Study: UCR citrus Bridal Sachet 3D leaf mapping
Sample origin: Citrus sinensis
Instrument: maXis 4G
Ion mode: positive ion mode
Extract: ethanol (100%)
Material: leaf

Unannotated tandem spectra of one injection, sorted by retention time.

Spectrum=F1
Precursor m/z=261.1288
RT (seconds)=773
261.129(100.0)
209.911(10.9)
230.849(7.4)
161.074(4.4)

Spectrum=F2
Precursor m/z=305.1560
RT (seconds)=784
305.155(100.0)
303.142(25.7)
163.905(10.7)
236.174(7.9)
202.099(6.4)
232.127(4.6)

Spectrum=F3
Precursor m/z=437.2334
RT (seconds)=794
437.233(100.0)
90.973(10.9)
283.968(10.0)
203.063(9.0)
399.326(9.0)
435.171(9.0)
435.209(8.7)
434.254(7.7)
435.276(7.4)
367.188(6.8)
434.752(6.8)
186.895(6.4)
378.692(6.4)
393.256(5.8)
435.241(5.5)
435.314(4.5)

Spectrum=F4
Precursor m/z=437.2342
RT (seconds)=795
437.233(100.0)
435.219(14.9)
434.253(10.8)
227.134(9.7)
384.227(9.3)
435.265(9.3)
435.326(9.0)
388.245(8.2)
277.211(7.8)
434.765(7.8)
321.855(7.5)
329.022(7.1)
375.186(4.5)

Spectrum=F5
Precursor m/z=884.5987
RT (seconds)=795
884.592(100.0)
713.439(66.7)
714.444(25.1)
867.585(16.7)
277.215(15.6)
133.084(14.7)
233.193(12.3)
89.056(12.0)
121.065(10.1)
165.089(9.0)
398.200(6.8)
802.486(6.6)
277.260(6.3)
716.436(6.0)
868.569(5.7)
588.796(5.5)
177.112(5.4)
147.085(5.2)
273.119(5.1)
715.439(4.9)
384.737(4.6)
649.373(4.4)

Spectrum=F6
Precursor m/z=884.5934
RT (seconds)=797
884.594(100.0)
713.445(76.1)
714.447(18.7)
867.566(12.2)
133.082(10.9)
233.192(9.8)
165.089(8.2)
715.458(8.2)
759.479(8.2)
287.133(7.6)
669.398(7.6)
121.062(6.0)
103.053(5.9)
89.057(5.7)
277.214(5.7)
279.227(5.2)
758.463(5.1)
150.077(4.6)
221.143(4.6)
199.088(4.4)
234.195(4.4)
127.037(4.3)

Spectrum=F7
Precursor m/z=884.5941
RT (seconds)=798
884.598(100.0)
713.443(75.4)
89.057(25.8)
714.449(24.4)
233.185(16.3)
147.077(13.1)
133.089(11.3)
867.589(9.0)
177.110(7.8)
277.204(7.6)
311.289(7.6)
165.092(6.4)
244.847(6.0)
669.430(6.0)
175.095(5.7)
581.338(5.7)
868.595(5.7)
191.023(5.1)
166.093(5.0)
287.146(5.0)
173.093(4.8)
715.446(4.8)

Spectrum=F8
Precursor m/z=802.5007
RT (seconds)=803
802.498(100.0)
287.147(6.9)
567.299(6.8)
375.195(6.5)
798.548(6.5)
479.244(5.6)
669.409(4.5)
799.555(4.5)
419.220(3.3)
551.305(3.1)
200.098(3.1)
507.260(2.6)
729.370(2.5)
315.175(2.4)
141.059(2.3)
347.166(2.2)
185.078(2.2)
713.446(2.2)
273.132(2.1)
714.041(2.1)
800.479(2.1)
332.168(2.0)

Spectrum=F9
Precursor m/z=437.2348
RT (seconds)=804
437.232(100.0)
434.761(19.6)
434.257(7.7)
309.043(7.2)
431.741(7.2)
163.906(6.9)
190.938(6.6)
188.907(6.3)
320.859(6.3)
331.193(6.3)
270.886(5.0)
435.220(5.0)
162.987(4.7)
222.915(3.9)
270.144(3.6)
298.925(3.0)

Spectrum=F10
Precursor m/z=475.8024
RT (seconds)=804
475.806(100.0)
467.292(87.3)
133.084(59.7)
464.812(58.9)
459.273(57.5)
460.278(35.1)
91.050(32.8)
121.073(29.9)
233.184(29.9)
467.786(29.9)
305.199(23.9)
134.087(22.4)
473.339(22.4)
89.060(21.6)
276.158(21.6)
248.133(20.9)
409.240(20.9)
309.195(20.2)
408.760(20.2)
107.961(19.4)
457.309(19.4)
473.574(19.4)

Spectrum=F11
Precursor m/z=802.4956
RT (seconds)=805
802.499(100.0)
669.412(7.2)
303.143(4.1)
287.148(3.8)
419.222(3.7)
463.256(3.6)
798.551(3.6)
391.188(3.4)
89.057(3.4)
799.539(3.3)
464.245(3.2)
271.150(2.8)
165.096(2.8)
551.315(2.7)
376.200(2.7)
523.261(2.6)
155.067(2.5)
595.318(2.5)
729.399(2.4)
479.256(2.3)
133.084(2.3)
269.251(2.3)

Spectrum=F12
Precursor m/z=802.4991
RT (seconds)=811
802.501(100.0)
798.552(11.7)
669.424(6.0)
799.530(5.3)
287.151(4.0)
347.172(2.8)
567.298(2.8)
303.134(2.7)
331.154(2.6)
523.274(2.6)
243.123(2.3)
274.156(2.3)
374.071(2.3)
419.224(2.2)
200.097(2.2)
729.407(2.1)
730.457(1.7)
389.208(1.7)
507.274(1.7)
171.066(1.6)
194.123(1.6)
203.101(1.6)

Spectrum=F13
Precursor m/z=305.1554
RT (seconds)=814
305.157(100.0)
303.141(11.0)
246.160(7.2)
107.965(6.9)
176.974(5.6)
301.904(3.8)

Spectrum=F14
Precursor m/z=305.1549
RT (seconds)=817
305.155(100.0)
80.947(11.3)
91.049(5.6)
303.152(4.1)

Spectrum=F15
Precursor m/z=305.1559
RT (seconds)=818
305.153(100.0)
303.140(10.2)
80.945(7.8)
303.105(4.4)
258.001(3.8)

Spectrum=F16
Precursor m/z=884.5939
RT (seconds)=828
884.592(100.0)
713.445(54.1)
233.191(25.2)
133.086(18.9)
177.113(18.9)
714.452(15.9)
89.058(12.8)
757.471(9.9)
715.442(9.6)
173.093(7.6)
199.097(7.5)
277.218(7.5)
416.314(6.1)
263.001(5.7)
844.567(5.7)
243.114(5.5)
505.024(5.5)
225.929(5.4)
287.145(5.4)
184.898(5.0)
203.060(5.0)
227.118(5.0)

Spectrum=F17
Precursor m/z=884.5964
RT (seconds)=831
884.589(100.0)
713.445(60.4)
133.085(33.0)
233.190(32.4)
714.434(21.6)
714.474(17.1)
89.056(15.3)
277.218(14.6)
177.115(10.3)
131.070(8.6)
234.193(8.5)
625.397(8.5)
758.498(7.4)
867.551(7.4)
135.076(7.2)
869.570(6.5)
147.079(6.3)
802.502(6.3)
302.800(6.1)
350.165(6.1)
275.198(5.9)
121.066(5.8)

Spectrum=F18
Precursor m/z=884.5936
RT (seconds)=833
884.589(100.0)
713.446(38.6)
233.188(28.8)
714.442(24.5)
277.219(13.5)
147.078(8.9)
89.056(8.8)
801.494(7.4)
758.462(7.0)
194.119(6.7)
243.117(6.4)
757.464(5.9)
867.552(5.6)
817.447(5.3)
87.042(4.8)
715.467(4.8)
165.089(4.6)
221.121(4.6)
175.095(4.5)
317.870(4.3)
134.024(4.2)
199.089(4.2)

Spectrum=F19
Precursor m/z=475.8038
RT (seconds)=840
408.749(100.0)
411.228(82.6)
467.796(55.0)
467.284(52.3)
177.110(51.4)
459.281(49.5)
89.057(46.8)
174.995(44.9)
465.315(42.2)
411.728(40.4)
210.121(38.5)
225.137(38.5)
133.079(34.9)
309.202(32.1)
359.870(32.1)
303.250(30.3)
408.183(29.3)
111.074(27.5)
134.085(24.8)
144.067(24.8)
469.304(24.8)
409.254(23.9)

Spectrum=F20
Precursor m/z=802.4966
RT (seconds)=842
802.497(100.0)
799.555(6.4)
798.542(4.7)
463.253(4.5)
375.203(4.2)
331.168(3.7)
287.145(3.6)
669.424(3.6)
271.152(3.4)
551.306(2.9)
278.220(2.7)
685.384(2.7)
215.085(2.6)
730.430(2.6)
233.188(2.6)
729.416(2.3)
234.185(2.2)
243.124(2.2)
435.234(2.0)
524.266(1.9)
670.415(1.8)
690.423(1.8)

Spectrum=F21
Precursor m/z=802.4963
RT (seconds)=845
802.498(100.0)
798.546(7.5)
669.416(6.6)
171.061(4.9)
375.202(4.6)
479.240(4.1)
271.148(3.3)
162.998(3.1)
551.307(3.1)
287.146(3.1)
781.518(2.6)
199.094(2.6)
669.372(2.5)
216.097(2.4)
186.082(2.1)
435.190(2.1)
567.285(2.0)
361.203(1.9)
233.192(1.9)
463.254(1.9)
435.245(1.8)
478.139(1.8)

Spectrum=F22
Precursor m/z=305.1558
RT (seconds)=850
305.157(100.0)
303.135(27.1)
169.091(10.5)
113.057(9.6)
80.948(8.3)

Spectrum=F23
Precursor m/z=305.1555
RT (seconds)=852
305.157(100.0)
303.144(18.0)
168.980(7.7)
177.005(6.9)
91.053(6.6)

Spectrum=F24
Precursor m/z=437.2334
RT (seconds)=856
437.234(100.0)
434.757(24.5)
435.221(11.1)
371.988(8.4)
252.877(8.2)
435.254(8.2)
82.939(6.6)
268.999(6.1)
232.978(3.4)
321.866(3.2)

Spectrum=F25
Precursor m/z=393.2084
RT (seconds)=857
393.211(100.0)
226.954(11.8)
391.192(10.0)
158.962(8.3)
390.774(5.7)
325.207(5.3)
146.025(4.7)
211.944(4.1)
322.954(4.1)
206.886(3.7)
251.001(3.7)
350.873(2.8)

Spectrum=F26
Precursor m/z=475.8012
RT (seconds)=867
89.058(100.0)
411.235(62.8)
133.083(44.3)
113.130(38.6)
467.270(37.1)
467.789(36.4)
277.210(35.0)
255.159(33.6)
473.324(33.6)
411.729(32.9)
121.066(32.2)
297.167(25.7)
475.799(25.7)
408.757(24.3)
473.837(24.3)
232.120(23.6)
233.075(23.6)
304.695(23.6)
437.239(23.6)
462.113(23.6)
464.820(22.9)
465.808(19.3)

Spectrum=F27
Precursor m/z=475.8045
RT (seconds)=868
467.288(100.0)
411.733(51.9)
89.058(50.8)
459.282(45.9)
411.221(30.1)
133.087(27.9)
389.215(24.0)
408.750(24.0)
475.808(24.0)
177.109(22.9)
464.817(21.9)
363.191(20.2)
210.112(18.0)
365.160(18.0)
209.120(17.5)
265.163(17.5)
200.948(16.4)
230.144(16.4)
280.906(16.4)
301.720(16.4)
279.189(15.8)
451.244(15.8)

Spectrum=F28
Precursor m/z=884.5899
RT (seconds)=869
884.587(100.0)
89.057(23.9)
277.216(22.7)
233.187(18.0)
133.084(17.3)
713.441(14.8)
87.040(12.0)
868.572(7.1)
177.112(7.0)
147.085(6.7)
226.953(6.5)
283.169(5.7)
714.439(5.0)
121.065(4.0)
387.151(4.0)
880.249(4.0)
234.200(3.9)
259.184(3.9)
166.099(3.5)
216.914(3.5)
323.190(3.5)
353.215(3.5)

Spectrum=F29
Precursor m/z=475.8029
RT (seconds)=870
464.812(100.0)
133.086(99.3)
89.059(98.0)
467.285(76.5)
411.223(71.8)
467.791(59.1)
459.285(57.0)
408.756(53.7)
475.809(52.3)
473.327(38.3)
465.313(32.9)
393.198(30.2)
277.204(27.5)
321.233(25.5)
407.202(23.5)
467.338(23.5)
411.735(22.1)
144.079(21.5)
389.211(20.1)
232.127(18.8)
463.280(18.1)
111.075(17.4)

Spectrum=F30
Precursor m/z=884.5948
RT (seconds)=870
884.594(100.0)
89.057(19.5)
757.466(15.6)
277.216(14.0)
713.440(13.9)
233.191(12.4)
133.086(11.9)
758.452(10.6)
175.096(8.2)
712.948(7.5)
683.387(7.3)
867.549(6.7)
867.490(6.6)
317.869(6.1)
177.109(6.0)
226.949(6.0)
211.129(5.1)
479.255(5.1)
867.595(5.1)
167.101(4.9)
235.140(4.9)
247.220(4.9)

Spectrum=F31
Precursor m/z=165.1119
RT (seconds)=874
165.113(100.0)
148.087(20.5)
107.058(15.9)
124.082(10.7)
148.108(7.0)
147.873(5.2)
149.090(4.3)
125.080(4.1)

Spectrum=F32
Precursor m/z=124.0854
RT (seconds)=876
124.085(100.0)
83.057(3.3)

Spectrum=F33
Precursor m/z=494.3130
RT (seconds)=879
494.312(100.0)
121.064(12.9)
430.764(12.1)
233.189(9.8)
486.855(9.8)
113.138(9.0)
164.103(8.0)
251.111(8.0)
188.100(7.8)
243.151(7.8)
133.094(7.2)
147.079(7.0)
487.823(6.7)
165.086(6.5)
422.246(6.5)
251.036(6.2)
236.885(5.7)
443.368(5.7)
477.301(5.7)
413.813(5.4)
474.325(5.4)
487.323(5.4)

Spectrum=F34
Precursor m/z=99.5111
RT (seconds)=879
97.008(100.0)
88.005(15.7)
98.001(13.8)
74.938(12.0)

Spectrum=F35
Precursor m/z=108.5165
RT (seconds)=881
87.003(100.0)
97.030(33.1)
88.000(26.9)
90.946(26.1)
96.009(26.1)
94.005(23.1)
95.008(21.5)
77.997(17.7)
98.013(16.1)
99.012(14.6)
105.014(13.8)

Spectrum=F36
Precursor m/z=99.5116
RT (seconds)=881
97.006(100.0)
96.008(95.6)
88.002(55.8)
87.002(54.9)
98.007(53.1)

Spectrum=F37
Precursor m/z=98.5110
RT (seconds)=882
97.008(100.0)
87.003(85.4)
96.008(82.6)
88.000(32.6)
90.946(22.1)
86.006(12.8)
95.013(12.8)
82.989(12.2)
89.948(8.1)

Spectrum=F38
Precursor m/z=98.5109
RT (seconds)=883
87.003(100.0)
96.009(98.7)
97.007(26.6)
88.013(8.3)
95.011(8.3)
88.093(3.8)

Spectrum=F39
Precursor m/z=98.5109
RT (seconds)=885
96.009(100.0)
87.004(58.6)
90.946(12.8)
89.941(11.5)
88.021(7.7)
86.005(6.7)

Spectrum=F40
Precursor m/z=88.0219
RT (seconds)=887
86.008(100.0)

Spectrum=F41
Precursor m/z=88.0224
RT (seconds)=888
77.997(100.0)
86.005(98.2)

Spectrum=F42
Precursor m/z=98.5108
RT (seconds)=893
87.002(100.0)
96.008(64.2)
86.004(9.6)
88.003(9.2)
97.008(7.0)
90.945(5.0)
77.997(4.9)
96.120(4.5)
88.949(2.3)

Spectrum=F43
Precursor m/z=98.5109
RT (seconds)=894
96.008(100.0)
87.002(97.9)
95.011(10.9)
90.945(10.2)
78.000(9.9)
86.004(8.1)
87.076(7.2)
88.003(6.5)

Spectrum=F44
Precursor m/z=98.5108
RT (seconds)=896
96.008(100.0)
87.003(94.1)
97.007(9.1)
77.998(6.3)
82.997(6.1)
95.012(6.1)
86.005(4.9)
90.947(4.3)

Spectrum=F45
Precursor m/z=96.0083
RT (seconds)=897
87.003(100.0)
96.008(34.1)
77.998(11.4)
90.945(8.1)
86.005(6.8)
81.934(3.4)
87.027(2.9)
77.000(2.5)
89.000(2.0)
78.058(1.9)
91.948(1.8)
